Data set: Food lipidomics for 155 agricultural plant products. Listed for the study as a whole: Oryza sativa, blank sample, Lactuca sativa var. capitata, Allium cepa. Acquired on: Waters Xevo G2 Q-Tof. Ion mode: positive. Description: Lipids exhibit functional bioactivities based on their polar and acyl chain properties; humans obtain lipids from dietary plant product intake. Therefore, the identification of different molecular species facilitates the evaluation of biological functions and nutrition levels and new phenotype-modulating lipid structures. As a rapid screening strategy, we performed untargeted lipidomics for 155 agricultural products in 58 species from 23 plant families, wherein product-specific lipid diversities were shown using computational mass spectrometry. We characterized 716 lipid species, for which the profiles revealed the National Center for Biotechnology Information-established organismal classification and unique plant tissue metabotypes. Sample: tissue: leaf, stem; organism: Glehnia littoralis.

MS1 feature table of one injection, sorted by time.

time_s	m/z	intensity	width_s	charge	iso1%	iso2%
169	1071.5517	4.4e2	6	-	-	-
170	616.4060	5.8e2	5	-	-	-
170	822.5607	5.5e2	8	-	-	-
170	125.1085	3.8e2	9	-	-	-
170	787.4865	3.3e2	8	-	-	-
170	147.9322	1.3e3	16	-	-	-
170	1044.0541	5.0e2	4	-	-	-
171	782.5429	5.8e2	5	-	-	-
171	1071.9113	3.6e2	8	1	57	-
171	582.3959	3.1e2	8	-	-	-
171	764.4823	2.8e2	6	-	-	-
171	228.1950	1.4e3	2	1	24	-
171	586.4270	6.2e2	8	-	-	-
171	629.4560	4.7e2	3	-	-	-
171	1071.8933	4.3e2	5	-	-	-
171	175.1476	2.9e2	3	-	-	-
173	780.5226	1.7e3	10	1	47	-
173	520.3563	6.5e2	8	-	-	-
173	181.1213	4.4e2	8	-	-	-
173	219.1713	3.5e2	5	-	-	-
173	567.4176	1.8e3	4	1	50	-
173	806.5271	1.5e3	8	-	-	-
173	221.1554	6.6e2	7	-	-	-
173	848.5760	6.0e2	3	-	-	-
173	617.4206	4.5e2	3	-	-	-
173	804.5390	3.9e2	3	-	-	-
173	509.3539	2.6e2	3	-	-	-
174	585.4315	1.1e3	7	-	-	-
174	566.3921	6.8e2	8	-	-	-
174	604.4273	4.5e2	5	-	-	-
174	823.5642	3.6e2	4	-	-	-
174	730.4660	3.2e2	5	-	-	-
174	159.1161	2.7e2	4	-	-	-
175	807.5206	9.5e2	3	-	-	-
175	203.0338	4.7e2	4	-	-	-
175	129.1024	3.7e2	9	-	-	-
175	420.7748	3.6e2	3	-	-	-
175	806.5415	1.4e3	5	-	-	-
176	407.3179	9.4e2	3	-	-	-
176	427.3646	4.4e2	4	-	-	-
176	970.6078	3.5e2	5	-	-	-
176	412.7743	2.6e2	5	-	-	-
176	567.4099	1.0e3	4	-	-	-
176	445.3601	4.6e2	3	-	-	-
176	612.4427	2.8e2	3	-	-	-
177	829.4937	1.7e3	4	1	33	-
177	807.5410	8.5e2	6	-	-	-
177	188.9594	8.4e2	3	-	-	-
177	1066.2299	5.4e2	4	3	169	-
177	199.1708	4.3e2	4	-	-	-
177	587.4332	3.7e2	3	-	-	-
177	169.1279	3.0e2	4	-	-	-
177	341.3033	2.9e2	6	-	-	-
177	170.1294	8.6e2	20	-	-	-
177	789.5071	5.3e2	2	-	-	-
177	811.4947	4.3e2	4	-	-	-
177	777.5580	2.9e2	4	-	-	-
178	813.5153	2.1e3	5	-	-	-
178	492.3106	9.6e2	7	-	-	-
178	780.5148	9.4e2	3	-	-	-
178	379.2628	8.0e2	4	-	-	-
178	812.5358	8.0e2	7	-	-	-
178	756.5135	4.7e2	3	-	-	-
178	171.1348	3.6e2	8	-	-	-
178	773.5192	2.2e3	5	1	49	12
178	813.5072	1.8e3	5	-	-	-
178	829.5113	1.2e3	4	-	-	-
178	492.3196	1.1e3	6	1	40	-
178	777.4978	8.9e2	3	-	-	-
178	586.4358	5.6e2	2	-	-	-
178	830.5330	4.6e2	7	-	-	-
178	761.5874	3.6e2	4	-	-	-
178	815.5204	3.3e2	4	-	-	-
179	612.4615	6.0e2	3	-	-	-
179	797.5453	5.3e2	6	-	-	-
179	447.3912	4.4e2	3	-	-	-
179	111.0899	3.5e2	4	-	-	-
179	809.5484	1.1e3	4	-	-	-
179	796.5521	9.2e2	4	-	-	-
179	203.1782	8.0e2	6	-	-	-
179	445.3698	5.0e2	2	-	-	-
179	822.5724	3.9e2	3	-	-	-
179	498.3980	3.3e2	3	-	-	-
179	129.1016	3.1e2	6	-	-	-
179	814.5386	5.6e2	4	-	-	-
179	407.3681	5.0e2	4	-	-	-
179	616.4220	3.7e2	2	-	-	-
179	447.3546	3.0e2	4	-	-	-
180	170.1289	9.5e2	10	-	-	-
180	190.9596	9.1e2	16	-	-	-
180	188.9553	8.3e2	4	-	-	-
180	377.2815	7.6e2	3	-	-	-
180	780.5373	7.2e2	7	-	-	-
180	407.3761	4.5e2	3	-	-	-
180	565.3972	2.8e2	8	-	-	-
180	779.5217	6.0e2	2	-	-	-
180	407.3105	4.0e2	5	-	-	-
180	520.3484	3.6e2	5	-	-	-
180	169.1348	3.5e2	5	-	-	-
181	414.2724	5.1e2	2	-	-	-
181	507.2745	4.0e2	11	-	-	-
181	866.5796	3.1e2	6	-	-	-
182	171.1487	9.2e2	20	-	-	-
182	207.1573	3.7e2	8	-	-	-
182	965.6239	3.1e2	5	-	-	-
183	617.3967	5.2e2	3	-	-	-
183	812.5608	2.8e2	5	-	-	-
184	442.8013	1.2e3	6	2	45	-
184	433.7966	1.0e3	7	2	41	-
184	604.4228	3.6e2	6	-	-	-
185	599.4072	1.1e3	8	-	-	-
185	261.1491	6.3e2	9	-	-	-
185	629.4163	4.1e2	6	-	-	-
185	843.5768	3.3e2	9	-	-	-
185	885.5952	2.9e2	13	-	-	-
185	491.3620	2.8e2	8	-	-	-
185	812.5109	2.6e2	10	-	-	-
186	414.2822	1.1e3	6	-	-	-
186	413.2625	1.1e3	10	-	-	-
186	421.7799	1.1e3	6	-	-	-
186	512.3974	7.4e2	6	-	-	-
186	478.3493	5.7e2	9	-	-	-
186	184.0743	5.3e2	8	-	-	-
186	191.0708	4.1e2	7	-	-	-
186	201.1597	3.1e2	8	-	-	-
186	617.4287	3.1e2	6	-	-	-
186	168.0426	3.0e2	12	-	-	-
188	583.4158	1.8e3	6	-	-	-
188	209.0821	1.7e3	7	-	-	-
188	450.3568	1.5e3	8	-	-	-
188	436.3389	1.2e3	8	-	-	-
188	842.5598	1.2e3	8	-	-	-
188	772.5214	5.0e2	8	-	-	-
188	478.3614	4.5e2	8	-	-	-
188	201.1645	3.4e2	7	-	-	-
188	788.5199	2.7e2	12	-	-	-
188	794.5143	2.6e2	9	-	-	-
189	280.1599	8.0e2	7	-	-	-
189	546.4463	5.9e2	5	-	-	-
189	422.3279	4.5e2	5	-	-	-
189	791.5233	4.3e2	5	-	-	-
189	788.5467	4.0e2	8	-	-	-
189	426.2928	4.0e2	5	-	-	-
189	413.3698	3.3e2	3	-	-	-
189	597.4134	9.4e2	3	-	-	-
189	799.5783	7.5e2	8	-	-	-
189	203.1807	6.6e2	8	-	-	-
189	800.5587	5.9e2	5	-	-	-
189	259.1834	5.0e2	3	-	-	-
189	816.5424	4.2e2	13	-	-	-
189	169.1334	3.7e2	14	-	-	-
190	593.4611	1.1e3	4	-	-	-
190	427.3542	1.0e3	4	-	-	-
190	271.2480	5.5e2	6	-	-	-
190	435.2965	4.4e2	3	-	-	-
191	492.3114	5.0e2	10	-	-	-
191	129.0539	4.7e2	3	-	-	-
191	207.1614	3.8e2	5	-	-	-
191	139.1254	2.9e2	3	-	-	-
191	379.2957	4.6e2	4	-	-	-
191	111.0932	4.2e2	8	-	-	-
191	807.5360	4.1e2	13	-	-	-
191	700.4682	2.8e2	4	-	-	-
192	463.3771	9.3e2	11	-	-	-
192	181.1233	8.8e2	9	-	-	-
192	461.3600	4.2e2	5	-	-	-
192	530.4309	4.0e2	4	-	-	-
192	1097.7803	2.9e2	6	-	-	-
192	799.5370	2.8e2	6	-	-	-
192	269.2278	1.7e3	3	-	-	-
192	796.5431	1.0e3	7	-	-	-
192	181.1196	4.7e2	5	-	-	-
192	447.3834	3.7e2	5	-	-	-
192	171.1515	3.5e2	5	-	-	-
192	1317.3269	3.3e2	6	-	-	-
192	618.4745	3.1e2	3	-	-	-
193	818.5551	1.7e3	7	-	-	-
193	339.2713	1.3e3	7	-	-	-
193	287.2358	1.1e3	7	-	-	-
193	755.5195	8.0e2	7	-	-	-
193	852.5946	6.7e2	5	-	-	-
193	822.5613	4.0e2	4	-	-	-
194	409.7772	2.2e3	4	2	51	-
194	402.2864	8.8e2	4	-	-	-
194	305.2506	7.0e2	6	-	-	-
194	858.5565	5.3e2	7	-	-	-
194	738.5136	4.9e2	7	-	-	-
194	859.5417	4.7e2	4	-	-	-
194	824.5468	4.4e2	4	-	-	-
194	1317.1383	3.9e2	7	-	-	-
194	401.7791	1.5e3	4	-	-	-
194	429.3682	1.1e3	5	-	-	-
194	860.6019	9.2e2	7	1	35	-
194	331.2688	6.9e2	5	-	-	-
194	480.3760	5.8e2	4	-	-	-
194	442.8048	5.3e2	4	-	-	-
194	777.5144	5.1e2	4	-	-	-
194	848.5628	3.5e2	6	-	-	-
195	947.5188	1.3e3	4	-	-	-
195	587.4308	7.3e2	6	-	-	-
195	313.3335	6.3e2	4	-	-	-
196	383.3673	1.8e3	5	-	-	-
196	592.3633	7.5e2	7	-	-	-
196	449.3991	6.4e2	3	-	-	-
196	585.3603	5.3e2	6	-	-	-
196	568.4130	4.3e2	10	-	-	-
196	1095.4475	3.7e2	4	-	-	-
197	774.5583	1.6e3	11	-	-	-
197	580.4365	6.4e2	5	-	-	-
197	1094.7797	5.6e2	4	-	-	-
197	940.5993	5.5e2	4	-	-	-
197	748.5060	4.6e2	6	-	-	-
197	747.5028	4.3e2	5	-	-	-
197	434.8049	4.1e2	5	-	-	-
197	1095.1126	4.1e2	5	-	-	-
197	255.2119	1.8e3	5	-	-	-
197	852.6088	1.1e3	4	-	-	-
197	392.2887	1.1e3	13	-	-	-
197	1094.9571	5.7e2	6	-	-	-
197	807.5143	5.4e2	5	-	-	-
197	666.5170	3.3e2	11	-	-	-
197	575.4296	3.0e2	11	-	-	-
198	597.4138	1.9e3	5	-	-	-
198	1172.8429	8.7e2	3	-	-	-
198	1313.7215	8.1e2	6	-	-	-
198	445.3582	5.5e2	10	-	-	-
198	816.5691	5.4e2	8	-	-	-
198	769.5343	4.8e2	6	-	-	-
198	715.5094	3.9e2	6	-	-	-
198	667.4267	3.4e2	7	-	-	-
198	747.5958	3.2e2	5	-	-	-
199	805.4906	9.3e2	3	-	-	-
199	567.4147	8.8e2	7	-	-	-
199	772.5434	8.2e2	7	-	-	-
199	812.5581	5.2e2	7	-	-	-
199	589.4916	3.9e2	5	-	-	-
199	953.5793	3.4e2	7	-	-	-
199	790.5402	2.1e3	6	-	-	-
199	170.1257	1.2e3	9	-	-	-
199	190.9572	7.7e2	32	-	-	-
199	775.5761	7.6e2	6	-	-	-
199	816.5550	6.9e2	6	1	77	-
199	601.4137	4.0e2	13	-	-	-
199	435.3378	2.8e2	6	-	-	-
200	831.5022	1.5e3	3	-	-	-
200	761.5843	4.4e2	12	-	-	-
200	566.3862	3.6e2	5	-	-	-
200	371.3070	3.3e2	4	-	-	-
201	851.5924	1.6e3	9	-	-	-
201	675.6772	1.1e3	2	-	-	-
201	810.5566	9.4e2	11	-	-	-
201	1121.6219	7.8e2	2	-	-	-
201	806.5370	6.1e2	5	-	-	-
201	1116.6650	2.1e3	5	-	-	-
201	432.3830	1.4e3	6	-	-	-
201	745.5896	1.3e3	11	1	66	-
201	321.3150	8.8e2	8	-	-	-
201	832.6497	6.9e2	17	-	-	-
202	577.4453	1.9e3	6	-	-	-
202	426.3045	1.4e3	6	2	32	-
202	334.2673	1.3e3	5	-	-	-
202	816.6421	8.5e2	6	-	-	-
202	171.1477	7.2e2	12	-	-	-
202	405.2744	7.2e2	3	-	-	-
202	799.5557	5.1e2	21	-	-	-
202	824.5682	2.9e2	6	-	-	-
203	587.4363	1.0e3	6	-	-	-
203	799.5705	9.9e2	4	-	-	-
203	755.5350	8.0e2	8	-	-	-
203	819.5599	5.7e2	8	-	-	-
203	773.5314	3.1e2	6	-	-	-
205	363.3067	1.2e3	6	-	-	-
205	755.5138	7.3e2	9	-	-	-
205	762.5894	3.2e2	11	-	-	-
205	379.3004	2.8e2	7	-	-	-
206	583.4259	1.7e3	10	-	-	-
206	833.5272	1.3e3	6	-	-	-
206	952.6042	1.1e3	10	-	-	-
206	592.3591	9.2e2	11	-	-	-
207	149.9304	9.2e2	15	-	-	-
208	175.1489	1.2e3	5	-	-	-
208	193.1594	7.1e2	8	-	-	-
210	627.4764	1.7e3	11	-	-	-
210	339.2781	5.4e2	18	-	-	-
212	793.5625	1.2e3	9	-	-	-
212	850.6073	9.4e2	9	-	-	-
214	446.3704	9.7e2	8	-	-	-
216	816.6392	8.0e2	20	-	-	-
216	463.3819	5.0e2	13	-	-	-
219	849.5631	1.4e3	7	-	-	-
219	744.5746	5.9e2	12	-	-	-
220	716.5219	1.6e3	10	-	-	-
220	763.6042	1.2e3	12	-	-	-
221	585.4265	1.6e3	7	-	-	-
221	751.5242	9.3e2	9	-	-	-
221	188.9566	7.6e2	33	-	-	-
221	1476.0143	7.0e2	13	-	-	-
221	878.5883	4.7e2	14	-	-	-
221	851.5851	3.8e2	18	-	-	-
224	567.4154	1.8e3	14	-	-	-
224	730.5244	1.4e3	7	-	-	-
224	149.9334	7.0e2	35	-	-	-
226	821.5808	6.4e2	16	-	-	-
228	777.5394	1.9e3	18	-	-	-
228	750.5213	1.1e3	11	-	-	-
228	806.5354	1.1e3	16	-	-	-
228	1487.0160	8.6e2	11	-	-	-
228	171.1525	3.7e2	15	-	-	-
230	788.5277	1.0e3	11	-	-	-
230	167.0373	3.1e2	24	-	-	-
232	1492.0785	1.6e3	11	-	-	-
232	905.5534	9.0e2	24	-	-	-
232	719.5476	3.9e2	29	-	-	-
234	447.3732	1.1e3	21	-	-	-
234	1461.0211	7.6e2	13	-	-	-
234	779.5835	7.3e2	13	-	-	-
236	808.5518	1.2e3	13	-	-	-
236	1468.0207	1.1e3	11	-	-	-
239	777.5538	1.2e3	17	-	-	-
239	1481.0591	7.0e2	15	-	-	-
243	767.5432	1.9e3	9	-	-	-
243	755.5455	1.8e3	17	-	-	-
243	903.5418	5.9e2	28	-	-	-
245	940.6076	1.9e3	9	-	-	-
245	601.5132	1.2e3	11	-	-	-
247	1495.0805	2.2e3	17	-	-	-
247	1445.0553	2.1e3	13	-	-	-
249	759.7204	1.7e3	8	-	-	-
249	1520.1088	1.5e3	22	-	-	-
249	1528.0960	1.2e3	21	-	-	-
249	1525.0728	6.0e2	8	-	-	-
251	1537.1144	1.6e3	6	-	-	-
251	184.0715	1.3e3	13	-	-	-
251	191.1075	6.2e2	26	-	-	-
251	1515.1455	6.1e2	19	-	-	-
254	919.5589	2.1e3	10	-	-	-
254	1459.0702	1.1e3	9	-	-	-
254	1446.0408	8.4e2	10	-	-	-
254	818.6527	6.5e2	19	-	-	-
254	738.5043	4.3e2	9	-	-	-
256	1473.0914	9.5e2	19	-	-	-
258	689.5213	7.5e2	9	-	-	-
258	692.5277	4.9e2	19	-	-	-
260	551.4272	2.1e3	13	-	-	-
260	905.5156	9.5e2	15	-	-	-
260	974.6746	7.9e2	13	-	-	-
260	712.4914	3.3e2	28	-	-	-
262	926.5352	1.5e3	13	-	-	-
262	1527.1384	1.4e3	9	-	-	-
262	188.9593	1.1e3	13	-	-	-
262	149.9315	1.1e3	21	-	-	-
262	832.6389	6.4e2	19	-	-	-
262	697.4777	5.3e2	15	-	-	-
262	437.4354	4.3e2	17	-	-	-
262	814.5594	3.4e2	13	-	-	-
264	831.6501	1.1e3	13	-	-	-
266	813.6053	7.1e2	17	-	-	-
268	760.4241	1.1e3	17	-	-	-
268	570.4246	6.1e2	17	-	-	-
270	906.5131	1.7e3	11	-	-	-
270	629.5689	1.5e3	9	-	-	-
270	190.9558	6.5e2	32	-	-	-
270	463.4536	6.4e2	15	-	-	-
270	175.1468	2.7e2	20	-	-	-
273	841.6664	9.6e2	31	-	-	-
273	652.5628	4.9e2	7	-	-	-
273	217.1945	4.5e2	13	-	-	-
275	840.6776	9.9e2	20	-	-	-
275	749.5997	8.1e2	11	-	-	-
275	817.5718	8.0e2	11	-	-	-
275	692.5127	6.7e2	15	-	-	-
277	391.2776	9.8e2	35	-	-	-
277	818.6615	7.7e2	13	-	-	-
277	446.3596	7.0e2	22	-	-	-
277	111.0907	6.3e2	26	-	-	-
277	891.5350	3.9e2	22	-	-	-
279	844.6424	2.1e3	11	-	-	-
279	808.5829	1.3e3	13	1	65	-
279	620.5272	1.1e3	14	-	-	-
279	147.9275	1.1e3	11	-	-	-
279	339.2965	8.0e2	16	-	-	-
281	170.1282	6.9e2	29	-	-	-
281	846.6495	5.0e2	10	-	-	-
281	883.6497	4.4e2	9	-	-	-
283	690.5068	2.0e3	38	-	-	-
283	680.6032	1.9e3	11	1	34	-
283	887.5722	5.5e2	16	-	-	-
283	692.5268	3.7e2	30	-	-	-
284	149.0244	1.2e3	9	-	-	-
284	905.5637	1.2e3	12	-	-	-
284	906.5314	1.1e3	13	-	-	-
284	171.1432	4.5e2	14	-	-	-
284	576.5060	4.2e2	11	-	-	-
284	203.1832	3.8e2	9	-	-	-
284	392.2875	3.3e2	27	-	-	-
286	188.9573	8.1e2	18	-	-	-
286	905.5152	7.1e2	21	-	-	-
286	797.5949	5.9e2	14	-	-	-
286	688.4879	5.2e2	17	-	-	-
286	826.6461	4.7e2	17	-	-	-
